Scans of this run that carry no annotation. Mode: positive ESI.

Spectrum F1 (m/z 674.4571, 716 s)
**Other peaks [≤ 20 %]** 151.073; 250.145; 251.146; 252.094; 293.174; 477.322; 533.376
**Main peaks [> 20 %]** 294.135; 319.225; 335.222; 361.234; 671.487; 672.491; 674.460

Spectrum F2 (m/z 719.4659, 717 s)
**Other peaks [≤ 20 %]** 219.164; 251.087; 378.305; 380.322; 381.310; 469.188; 534.274; 608.346; 609.352; 715.547; 717.563
**Main peaks [> 20 %]** 607.350; 717.508; 719.472

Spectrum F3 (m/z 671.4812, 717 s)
**Other peaks [≤ 20 %]** 210.074; 270.101; 382.223
**Main peaks [> 20 %]** 205.086; 233.082; 251.093; 269.101; 294.137; 325.166; 326.168; 375.247; 497.313; 610.469; 671.486

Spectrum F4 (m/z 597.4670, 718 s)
**Other peaks [≤ 20 %]** 161.061; 179.068; 197.082; 207.068; 225.075; 231.214; 281.135; 284.260; 306.316; 411.276; 412.280; 594.401; 595.408
**Main peaks [> 20 %]** 597.468

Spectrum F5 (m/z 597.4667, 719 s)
**Other peaks [≤ 20 %]** 151.075; 161.057; 179.070; 197.078; 207.061; 281.136; 299.147; 412.266; 467.338; 523.396; 594.411
**Main peaks [> 20 %]** 225.077; 411.274; 597.469

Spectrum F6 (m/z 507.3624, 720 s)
**Other peaks [≤ 20 %]** 147.114; 393.220; 395.246; 504.409
**Main peaks [> 20 %]** 505.352; 507.364

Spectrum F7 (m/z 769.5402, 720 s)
**Main peaks [> 20 %]** 288.158; 306.173; 316.151; 334.164; 335.165; 352.175; 408.238; 598.475; 602.362; 605.391; 654.467; 714.490; 715.492; 769.533

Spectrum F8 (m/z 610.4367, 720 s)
**Other peaks [≤ 20 %]** 151.074; 205.081; 215.067; 225.080; 252.098; 269.100; 325.169; 494.277; 495.274; 547.384; 606.414
**Main peaks [> 20 %]** 251.091; 607.409; 608.410

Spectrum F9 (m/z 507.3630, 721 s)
**Other peaks [≤ 20 %]** 211.061; 243.121; 283.120; 394.232; 505.350; 505.433
**Main peaks [> 20 %]** 507.363

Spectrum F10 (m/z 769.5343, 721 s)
**Other peaks [≤ 20 %]** 184.075; 286.142; 288.158; 380.325; 580.383; 654.461; 765.557; 767.645
**Main peaks [> 20 %]** 421.271; 430.289; 602.368; 714.493; 766.577; 769.533

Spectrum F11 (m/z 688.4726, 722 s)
**Other peaks [≤ 20 %]** 205.088; 233.080; 262.144; 269.101; 290.138; 308.148; 516.330; 576.348; 628.454; 629.460; 631.420; 686.458
**Main peaks [> 20 %]** 251.092; 688.476

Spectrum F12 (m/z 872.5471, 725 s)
**Other peaks [≤ 20 %]** 326.173; 344.183; 354.172; 372.180; 390.193; 533.251; 592.265; 593.275; 700.406; 752.509; 812.525; 813.543; 814.551
**Main peaks [> 20 %]** 872.550

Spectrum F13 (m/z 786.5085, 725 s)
**Other peaks [≤ 20 %]** 184.069; 282.147; 300.158; 318.170; 328.151; 346.165; 347.166; 364.173; 614.368; 666.470; 726.488; 727.506; 728.515
**Main peaks [> 20 %]** 786.514

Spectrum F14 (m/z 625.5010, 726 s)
**Other peaks [≤ 20 %]** 225.073; 226.119; 263.163; 311.294; 312.294; 346.228; 346.342; 523.392; 622.380; 622.453; 622.632; 623.366; 623.487
**Main peaks [> 20 %]** 625.503

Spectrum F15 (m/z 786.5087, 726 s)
**Other peaks [≤ 20 %]** 254.155; 272.165; 282.150; 300.160; 318.170; 328.154; 347.168; 364.174; 614.368; 666.469; 726.491; 727.501
**Main peaks [> 20 %]** 346.165; 786.512

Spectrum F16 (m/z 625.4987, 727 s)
**Other peaks [≤ 20 %]** 163.149; 184.151; 262.115; 265.249; 311.294; 312.296; 340.355; 357.189; 485.344; 604.631; 622.464; 623.387; 623.493
**Main peaks [> 20 %]** 625.499

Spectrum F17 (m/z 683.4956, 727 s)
**Other peaks [≤ 20 %]** 244.132; 251.097; 262.146; 308.147; 514.314; 516.331; 521.372; 571.372; 574.334; 626.437; 628.449
**Main peaks [> 20 %]** 519.365; 520.366; 683.495

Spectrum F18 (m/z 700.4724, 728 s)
**Other peaks [≤ 20 %]** 246.150; 256.134; 274.144; 302.137; 321.159; 476.236; 528.328; 529.336; 584.383; 585.401; 588.344; 640.455
**Main peaks [> 20 %]** 320.149; 700.474

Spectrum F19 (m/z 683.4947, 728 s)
**Other peaks [≤ 20 %]** 264.273; 282.284; 290.137; 308.147; 335.216; 515.312; 571.383; 576.351; 628.455; 666.640; 680.499
**Main peaks [> 20 %]** 519.363; 520.373; 683.498

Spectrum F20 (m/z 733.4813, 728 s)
**Other peaks [≤ 20 %]** 253.072; 279.086; 456.365; 480.370; 618.399; 673.461; 730.516; 731.527; 731.569
**Main peaks [> 20 %]** 236.149; 474.379; 498.380; 561.343; 733.481

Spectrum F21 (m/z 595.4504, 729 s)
**Other peaks [≤ 20 %]** 207.067; 218.115; 236.131; 262.108; 280.122; 282.131; 338.193; 360.181; 394.259; 462.242; 578.561
**Main peaks [> 20 %]** 264.124; 592.382; 595.452

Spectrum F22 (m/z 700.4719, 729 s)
**Other peaks [≤ 20 %]** 246.147; 256.133; 274.141; 292.155; 302.139; 321.152; 416.202; 529.336; 588.350; 641.455
**Main peaks [> 20 %]** 320.150; 528.328; 640.452; 700.476

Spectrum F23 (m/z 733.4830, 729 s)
**Other peaks [≤ 20 %]** 279.082; 449.213; 456.365; 480.369; 499.376; 730.525; 731.522
**Main peaks [> 20 %]** 236.148; 474.380; 475.377; 498.379; 561.337; 621.355; 733.486

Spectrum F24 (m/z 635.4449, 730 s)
**Other peaks [≤ 20 %]** 175.146; 205.085; 239.245; 339.297; 351.253; 393.185; 409.181; 506.318; 521.318; 522.310; 523.327
**Main peaks [> 20 %]** 632.454; 633.438; 635.447

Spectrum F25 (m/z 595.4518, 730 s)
**Other peaks [≤ 20 %]** 163.113; 192.135; 236.131; 255.163; 282.137; 288.123; 299.058; 304.115; 313.269; 338.199; 593.395
**Main peaks [> 20 %]** 264.124; 592.381; 595.454

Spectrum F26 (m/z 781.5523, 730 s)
**Other peaks [≤ 20 %]** 236.146; 273.150; 328.154; 364.173; 420.241
**Main peaks [> 20 %]** 272.163; 282.151; 300.160; 318.169; 346.163; 614.365; 666.467; 674.392; 726.491

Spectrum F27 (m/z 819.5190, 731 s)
**Other peaks [≤ 20 %]** 295.117; 305.097; 323.116; 325.118; 587.351; 699.468; 756.537; 760.507; 817.562
**Main peaks [> 20 %]** 146.119; 647.380; 759.502; 816.560; 819.524

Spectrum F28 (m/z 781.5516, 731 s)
**Other peaks [≤ 20 %]** 254.155; 420.237
**Main peaks [> 20 %]** 300.157; 318.166; 328.153; 346.164; 347.169; 364.175; 554.347; 614.369; 674.387; 726.489; 779.625; 781.542

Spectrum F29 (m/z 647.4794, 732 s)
**Other peaks [≤ 20 %]** 142.053; 145.098; 181.084; 210.180; 279.090; 281.104; 297.092; 335.228; 344.225; 389.230; 644.383; 644.440; 645.489
**Main peaks [> 20 %]** 647.481

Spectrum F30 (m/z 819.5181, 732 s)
**Other peaks [≤ 20 %]** 323.121; 519.368; 647.380; 648.377; 699.489; 701.479; 759.497; 760.497; 764.961; 815.546; 816.565
**Main peaks [> 20 %]** 146.116; 817.563; 819.524

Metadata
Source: Cyanobacteria
Acquired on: maXis
Preparation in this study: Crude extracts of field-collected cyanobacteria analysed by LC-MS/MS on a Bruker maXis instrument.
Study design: A crude extract library of field-collected marine cyanobacteria from Panama and the Red Sea, profiled by LC-MS/MS for natural product discovery. Each run is a different field collection, with no designed comparison between groups.
Method: maXis LC-MS/MS
Material: field-collected marine cyanobacteria crude extract
Project: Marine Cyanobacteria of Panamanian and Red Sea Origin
